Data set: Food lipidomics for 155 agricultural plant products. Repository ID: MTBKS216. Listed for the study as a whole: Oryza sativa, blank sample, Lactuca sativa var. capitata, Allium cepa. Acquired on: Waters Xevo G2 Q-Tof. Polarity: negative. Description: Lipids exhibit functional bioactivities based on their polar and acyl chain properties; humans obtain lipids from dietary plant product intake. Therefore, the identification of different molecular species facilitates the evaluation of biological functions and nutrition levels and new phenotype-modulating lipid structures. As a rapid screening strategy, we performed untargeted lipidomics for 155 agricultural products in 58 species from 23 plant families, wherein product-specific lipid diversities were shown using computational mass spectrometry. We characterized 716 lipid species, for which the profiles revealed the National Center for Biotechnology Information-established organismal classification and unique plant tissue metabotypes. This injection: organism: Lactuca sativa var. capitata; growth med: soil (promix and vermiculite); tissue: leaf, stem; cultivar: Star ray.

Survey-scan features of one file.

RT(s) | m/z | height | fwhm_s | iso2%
425 | 1444.959 | 2.0e2 | 3 | -
425 | 106.042 | 1.6e2 | 2 | -
425 | 915.730 | 6.2e2 | 5 | -
426 | 1447.956 | 6.5e2 | 3 | -
426 | 694.457 | 4.5e2 | 5 | -
426 | 645.561 | 4.0e2 | 2 | -
426 | 692.435 | 1.9e2 | 2 | -
426 | 195.811 | 3.3e2 | 3 | -
426 | 951.525 | 2.2e2 | 2 | -
426 | 647.554 | 1.7e2 | 2 | -
427 | 691.442 | 5.2e2 | 3 | -
427 | 144.882 | 2.0e2 | 1 | -
427 | 699.500 | 2.7e2 | 1 | -
427 | 226.903 | 1.9e2 | 2 | -
427 | 1448.963 | 7.0e2 | 5 | -
427 | 937.533 | 4.7e2 | 2 | -
427 | 673.485 | 3.5e2 | 2 | -
427 | 645.569 | 3.0e2 | 3 | -
427 | 656.592 | 4.9e2 | 3 | -
427 | 680.556 | 2.9e2 | 5 | -
427 | 124.054 | 2.5e2 | 2 | -
427 | 670.457 | 2.3e2 | 2 | -
428 | 197.807 | 6.3e2 | 3 | -
428 | 796.629 | 4.0e2 | 3 | -
428 | 786.609 | 1.6e2 | 2 | -
428 | 696.465 | 6.3e2 | 1 | -
428 | 795.625 | 7.0e2 | 4 | -
428 | 734.455 | 2.5e2 | 2 | -
428 | 939.533 | 1.7e2 | 3 | -
428 | 905.699 | 1.5e2 | 2 | -
429 | 916.746 | 4.9e2 | 2 | -
429 | 769.437 | 2.5e2 | 5 | -
429 | 951.529 | 2.0e2 | 3 | -
429 | 195.814 | 3.9e2 | 2 | -
429 | 139.005 | 3.2e2 | 2 | -
429 | 670.471 | 2.3e2 | 2 | -
429 | 842.605 | 2.0e2 | 2 | -
429 | 1448.979 | 5.4e2 | 3 | -
429 | 1446.962 | 5.4e2 | 3 | -
429 | 381.340 | 3.4e2 | 2 | -
